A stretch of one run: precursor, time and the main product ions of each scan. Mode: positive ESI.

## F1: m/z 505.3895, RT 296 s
505.3948:100 488.3306:10 445.3680:67 445.3139:9 427.3617:12 427.3340:9 417.3728:54 403.3571:6 319.2238:3 305.2054:10 289.2915:15 151.0741:4 139.0764:4

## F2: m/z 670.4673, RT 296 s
670.4681:100 653.5070:3 653.4813:10 653.4528:5 653.4348:3 653.3915:7 625.4305:3 625.4006:12 519.3654:10 385.2895:17 309.2812:1 119.0887:9

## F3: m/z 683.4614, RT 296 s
683.4607:100 623.3251:9 623.2951:5 622.3212:9 494.3854:8 493.3859:11 468.3803:4 410.2760:4 409.2595:2 384.2442:4 383.2404:9 125.0924:2 59.0679:6 59.0625:2

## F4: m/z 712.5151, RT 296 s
712.5081:100 707.9690:3 88.1182:2

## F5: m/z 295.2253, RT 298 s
295.2217:100 278.1057:16 277.2249:27 277.2114:27 249.1816:8 235.1678:18 222.1195:14 199.0219:10 194.1283:10 166.0859:9 162.0986:36 152.0462:15 135.0858:11 58.0783:7

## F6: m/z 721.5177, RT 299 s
721.5170:100 661.4633:22 659.3126:3 653.4493:2 549.4135:2 489.3541:3 422.2767:3 392.2913:1 101.1095:5 100.1133:1

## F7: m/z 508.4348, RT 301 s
508.4355:100 463.3773:17 88.1161:2

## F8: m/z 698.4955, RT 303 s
653.4525:7 639.4556:100 638.4487:19 519.3724:9 515.4633:48 514.4603:15 385.2910:5

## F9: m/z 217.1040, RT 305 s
217.1040:100 158.0150:8 158.0062:4 111.0538:14 98.9806:22 98.9755:3

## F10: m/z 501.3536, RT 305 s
501.3569:100 483.3810:5 483.3515:3 483.3276:6 457.3695:34 441.3438:9 441.1881:3 439.3585:19 439.3389:12 439.0858:10 227.1289:6 69.0447:2 59.0652:2

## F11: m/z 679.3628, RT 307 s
679.3608:100 309.2758:4 185.0749:8 184.0735:48 59.0633:5

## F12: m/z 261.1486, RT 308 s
201.0600:21 160.0393:18 160.0319:6 159.0286:18 158.9966:37 141.0131:17 140.9864:17 140.0030:29 99.9811:29 98.9751:100 74.0990:13

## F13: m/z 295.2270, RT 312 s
277.2077:100 235.1637:53 222.1315:51 199.0291:48 161.0957:22 133.0979:10 84.0812:16 57.0766:39

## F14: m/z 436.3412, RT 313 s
436.3393:100 419.2948:8 391.2855:52 279.1634:12 167.0444:3 167.0320:14 153.0550:2 149.0212:44 57.0718:3

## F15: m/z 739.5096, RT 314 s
680.4547:100 680.4326:12 680.4130:17 503.2976:14 309.2616:6 162.9570:29 118.1222:17 88.1146:39

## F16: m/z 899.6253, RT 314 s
899.6244:100 893.9318:2 891.4973:6 681.3264:5 309.2915:5 100.1124:5

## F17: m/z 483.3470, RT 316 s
483.3466:100 465.3369:26 439.3503:3 301.2112:28 270.2904:5

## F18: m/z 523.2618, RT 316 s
523.2585:100 215.0832:7 159.0791:20 159.0134:8 144.0578:13 131.0801:8 107.0491:6

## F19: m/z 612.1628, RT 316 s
612.1698:90 595.1452:23 373.0786:12 355.0670:78 299.0681:25 297.0838:44 281.0512:100 266.9930:12 223.0612:24 207.0320:10

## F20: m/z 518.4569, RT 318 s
518.4564:100 431.3518:18 88.1128:23

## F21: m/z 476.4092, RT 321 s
476.4076:11 431.3513:100 167.0691:10

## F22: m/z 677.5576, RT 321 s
677.5494:100 660.5088:2 579.5428:3 184.0731:33

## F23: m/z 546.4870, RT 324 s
546.4898:100 529.3953:3 100.1135:50 83.0872:3

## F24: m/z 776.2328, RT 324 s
776.2275:100 741.1930:15 519.1373:4 503.1071:15 445.1200:22 429.0893:19 389.1095:3 371.1004:36 355.0709:40 341.0190:14 297.0815:6 281.0511:17 266.9998:6 223.0636:5

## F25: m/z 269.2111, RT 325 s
252.1868:99 251.2079:79 227.1454:100 168.0687:11 144.1573:40 143.1573:94 135.0823:19 126.0919:37 95.0927:32 84.0918:8 84.0795:30 79.0534:22

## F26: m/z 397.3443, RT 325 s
397.3433:100 379.3306:13 352.3570:12 344.1971:7 313.2554:9 296.1530:9 271.2156:6 149.1355:6 133.0978:6 117.0688:3 109.0649:7 105.0636:3 97.0696:6 95.0824:4

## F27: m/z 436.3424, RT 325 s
419.3257:10 391.2820:100 353.2119:5 279.1581:10 167.0319:29 149.0232:94 139.0771:4 121.0243:6

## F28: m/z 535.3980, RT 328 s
535.3973:100 518.2291:8 440.1295:5 253.1439:22 235.1377:10 217.1272:4 207.1372:39 165.1297:2 153.1265:4 135.0867:3 88.1130:4

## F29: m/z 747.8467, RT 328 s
747.8531:100 742.5239:4 742.1843:12 729.6063:6 689.5581:25 575.5258:10 575.4963:20 453.3685:5 339.3072:6 310.2864:11 309.2769:73 265.2560:5 221.1367:7 184.0735:37

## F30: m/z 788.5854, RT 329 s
788.5750:67 771.5156:13 730.5367:100 728.2066:5 603.5247:19 599.5036:92 313.2755:9 184.0735:16

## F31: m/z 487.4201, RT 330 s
487.4225:10 429.3748:100 219.1378:4 205.1162:7 165.0865:8

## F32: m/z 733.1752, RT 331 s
733.1726:100 727.8287:19 727.5004:15 441.3560:3 353.3123:4 310.2782:7 309.2794:77 283.2556:8 265.2583:3 186.0726:3 185.0774:5 184.0718:16 177.1125:4 133.0873:4

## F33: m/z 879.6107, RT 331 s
879.6009:53 862.5488:12 602.5193:100 601.5175:15

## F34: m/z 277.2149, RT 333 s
277.2136:61 235.1688:100 217.0494:26 179.1034:28 158.0155:16 157.0204:21 105.0677:5 98.9763:23

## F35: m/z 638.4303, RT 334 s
638.4308:100 621.3081:86 565.2453:13 509.1832:20 453.1208:5 88.1133:22

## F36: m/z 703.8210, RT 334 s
703.8257:64 698.1517:18 459.2785:5 327.1932:5 310.2923:9 309.9065:4 309.2791:58 265.2552:5 184.0726:100 133.0868:8

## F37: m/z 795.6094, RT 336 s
795.6164:100 778.6199:10 778.5848:57 760.6106:8 760.5796:35 736.4372:50 677.4796:7 626.5228:7 606.4713:7 590.4645:7 522.3502:22 521.3529:15 482.3792:11 195.0057:15

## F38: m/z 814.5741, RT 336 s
756.5518:100 625.5170:35 184.0726:12

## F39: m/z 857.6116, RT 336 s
857.6120:100 849.0967:3 840.6804:2 813.5099:4 757.5370:2 756.5511:30 468.3741:1 465.2759:1 429.3774:8 309.2769:3 283.2660:2 219.1758:3 184.0721:4 74.0977:6

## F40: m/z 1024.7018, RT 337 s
1024.7029:100 1016.1976:5 1006.6726:15 862.6294:2 844.6182:3 682.5691:1 538.5200:2 520.5085:11 502.5009:1 309.2804:9 264.2683:2

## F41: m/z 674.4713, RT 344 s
674.4730:100 669.1154:10 668.7903:24 309.2797:98 265.2484:4 133.0934:4

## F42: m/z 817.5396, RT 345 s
817.5428:100 800.5334:3 782.5169:4 759.5747:12 759.5345:3 744.4610:9 730.5396:6 688.3768:2 661.4622:3 628.5264:2 601.5162:4 518.2676:3 219.1761:14 184.0723:2

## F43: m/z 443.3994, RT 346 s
443.3990:100 408.2699:3 385.3434:56 371.2610:4 367.3445:4 205.1158:4 123.1222:3 109.0623:2 59.0634:52

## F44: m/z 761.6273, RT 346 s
761.6273:15 703.5751:100 576.5042:9 184.0732:26

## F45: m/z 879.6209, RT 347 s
879.6147:100 871.1465:2 871.1039:13 862.6190:4 844.6041:3 602.5200:8 601.5061:1 419.2292:1 327.2063:1 309.2794:13 283.2624:15 265.1728:1 177.1148:1 133.0866:2

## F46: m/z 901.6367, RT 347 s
901.6289:100 893.1224:13 893.0810:1 728.5071:1 727.5684:1 725.5407:2 602.5104:1 353.2122:1 344.2197:1 327.1979:1 309.2780:13 283.2632:13 177.1083:1 133.0871:1

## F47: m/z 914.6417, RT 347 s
914.6387:100 911.7165:2 906.1288:12 726.5493:2 309.2768:22 309.1984:1

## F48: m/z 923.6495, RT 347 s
923.6447:100 915.1414:3 915.1263:12 906.6198:1 806.6127:2 725.5787:2 419.2361:2 309.2792:12 283.2637:10 137.0588:1 133.0849:1

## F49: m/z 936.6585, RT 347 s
936.6525:100 928.1431:11 883.6995:1 309.2788:23

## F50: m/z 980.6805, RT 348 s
980.6765:100 972.1678:11 963.6826:1 963.6672:1 927.7415:1 909.7198:2 771.5216:1 639.3752:1 615.4967:1 564.4609:1 463.2585:1 353.3117:1 335.2939:1 309.2774:12

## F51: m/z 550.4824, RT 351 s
550.4835:11 445.3701:100 429.3715:11 427.3550:7 417.3722:6 307.2986:7 289.2870:9 139.0762:6 88.1132:9

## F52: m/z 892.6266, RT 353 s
892.6273:100 884.1113:14 615.5319:4 309.2781:32

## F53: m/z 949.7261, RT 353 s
932.7230:51 932.6403:23 914.6772:100 896.6851:89 896.6483:28 889.3879:28 889.3711:22 880.6863:21 878.6598:28 640.4481:36 640.4186:24 606.4863:84 602.4518:37 590.4879:27

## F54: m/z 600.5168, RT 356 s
600.5138:75 583.5257:4 583.4885:7 583.4660:4 565.4833:100 547.4669:9 327.2515:35 313.2745:55 285.2429:8 253.2165:8

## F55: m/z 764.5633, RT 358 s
623.5015:100 579.5254:40 578.5228:10 577.5186:7 337.2720:6 184.0719:20

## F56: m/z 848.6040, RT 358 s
848.6029:100 840.0887:16 831.6005:2 813.6241:3 733.5595:2 577.5261:2 309.2785:41

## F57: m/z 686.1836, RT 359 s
686.1790:100 429.0890:12 371.1002:75 355.0724:99 341.0135:5 297.0816:7 281.0509:31 267.0041:15 225.0459:5 223.0623:13 207.0319:8

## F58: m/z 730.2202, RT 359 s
727.5712:66 705.6071:13 705.5804:34 695.4514:9 668.5149:5 668.4821:19 571.4579:6 185.0756:8 184.0731:100

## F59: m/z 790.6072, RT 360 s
732.5527:100 605.5429:15 184.0736:14

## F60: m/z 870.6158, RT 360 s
870.6122:100 862.0967:11 459.2810:1 309.2788:31 133.0871:2

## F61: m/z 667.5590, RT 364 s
667.5530:100 650.5402:2 622.3163:15 621.3123:2 590.5040:3 413.2600:2 283.2650:1 119.0895:2 59.0620:8

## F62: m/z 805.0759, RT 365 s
805.0769:100 796.5613:19 796.0610:4 745.4740:12 717.5883:3 621.4870:13 310.2820:10 309.2788:46

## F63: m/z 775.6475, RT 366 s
775.6386:19 758.5730:6 717.5882:100 603.5364:17 590.5187:5 184.0738:26

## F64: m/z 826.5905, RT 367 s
826.5872:100 818.0725:14 641.5501:2 627.5350:11 309.2779:32

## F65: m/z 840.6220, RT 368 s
840.6113:34 782.5677:100 655.5559:10 184.0731:12

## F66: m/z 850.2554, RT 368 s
850.2473:100 815.2108:15 519.1389:4 503.1058:6 445.1196:15 429.0862:16 371.1007:26 355.0689:38 341.0172:12 309.2787:3 297.0802:4 281.0511:10 266.9991:4 223.0628:4

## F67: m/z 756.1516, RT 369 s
565.5408:7 548.4697:20 468.3864:13 283.2606:15 227.1963:18 185.0746:16 184.0739:100

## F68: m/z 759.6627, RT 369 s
757.1436:10 185.0756:43 184.0729:100 125.0005:9

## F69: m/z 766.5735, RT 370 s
766.5684:100 758.5692:7 625.5125:44 624.5037:4 623.5037:3 184.0736:17

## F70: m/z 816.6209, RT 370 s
816.6198:19 758.5686:100 184.0734:13

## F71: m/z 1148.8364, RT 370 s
1148.8407:100 781.5543:35 780.6076:4 780.5555:69 759.5717:18 759.5475:10 758.5686:53 758.5222:5 721.4858:4 597.4918:4 184.0701:8

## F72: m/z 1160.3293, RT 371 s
1160.3281:100 808.5948:4 804.5536:7 782.5580:9 781.5571:49 780.5540:73 758.5735:10 758.5430:4 722.4744:6 721.4838:13 598.4760:6 597.4931:8 184.0746:4

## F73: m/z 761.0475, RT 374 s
761.0528:100 752.5421:23 752.0341:7 744.0198:4 575.5010:5 310.2833:16 309.2801:53 186.0774:8 185.0765:21 184.0733:78

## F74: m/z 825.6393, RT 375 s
808.6545:16 808.6038:100 790.6373:80 790.6039:83 767.5846:58 767.5588:28 766.5069:38 766.4724:53 766.4482:17 743.5709:26 620.5518:17 604.5309:18 552.3625:24 184.0738:22

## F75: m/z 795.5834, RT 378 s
795.5937:100 785.5869:4 784.5840:41 778.5717:3 759.5872:3 747.4836:5 736.4971:3 654.5376:2 623.4980:9 578.5179:3 576.5059:2 504.3433:4 309.2819:2 184.0727:9

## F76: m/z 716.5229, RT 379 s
716.5316:51 575.5029:100 184.0736:10

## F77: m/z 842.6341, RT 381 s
842.6310:34 784.5861:100 184.0733:13

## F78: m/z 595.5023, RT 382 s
595.5029:100 536.5055:2 262.2562:2 59.0631:31

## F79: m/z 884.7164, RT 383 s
876.1257:15 866.6710:19 849.6328:11 789.6394:10 785.5892:15 784.5751:11 771.6067:9 607.5607:100 606.5566:33 605.5482:26 495.3672:12 337.3076:17 309.2783:20 184.0741:22

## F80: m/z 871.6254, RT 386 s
871.6204:100 863.1171:10 854.6057:5 853.7004:3 813.6310:3 811.4609:7 789.5686:6 784.5836:24 772.5874:2 730.4802:7 574.4941:3 311.2921:13 309.2785:12 184.0728:6

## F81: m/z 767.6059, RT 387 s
626.5234:75 625.5165:6 582.5478:5 185.0763:15 184.0735:100

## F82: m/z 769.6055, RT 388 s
752.5519:8 580.5386:100 579.5356:11 184.0735:5

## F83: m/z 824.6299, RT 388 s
807.6379:24 789.6259:27 771.6158:8 766.5758:100 756.5585:5 747.5739:8 619.5268:18 525.3763:7 523.3638:12 509.3855:14 507.3781:7 491.3352:5 227.1275:9 184.0729:23

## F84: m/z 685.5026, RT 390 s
685.5096:100 342.0208:5 309.2799:65

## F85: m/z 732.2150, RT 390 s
185.0762:5 184.0735:100

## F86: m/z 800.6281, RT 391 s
742.5754:100 184.0732:21

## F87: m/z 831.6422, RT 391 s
831.6320:100 814.6190:10 814.5883:17 785.5875:4 773.5891:10 773.5631:8 772.4891:4 744.5939:96 534.4050:5 440.3378:15 363.2944:4 219.1716:7 184.0748:17

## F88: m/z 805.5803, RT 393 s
805.5822:100 797.1112:6 797.0670:9 788.6016:5 788.5629:5 762.0213:3 761.5777:8 760.5941:7 760.5616:4 606.5565:23 606.5288:4 605.5480:19 311.2932:11 309.2777:11

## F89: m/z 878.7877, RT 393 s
861.4739:18 860.7306:15 860.6254:14 825.6384:14 763.6157:12 761.5878:100 761.5551:18 605.5428:13 601.5108:20 579.5142:21 579.3951:22 577.5185:21 431.3861:86 184.0725:26

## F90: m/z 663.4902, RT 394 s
663.4927:100 654.9793:3 309.2799:71

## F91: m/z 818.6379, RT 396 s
818.6304:30 760.5867:100 184.0730:13

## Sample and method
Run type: pooled QC
Method: positive ion mode
Data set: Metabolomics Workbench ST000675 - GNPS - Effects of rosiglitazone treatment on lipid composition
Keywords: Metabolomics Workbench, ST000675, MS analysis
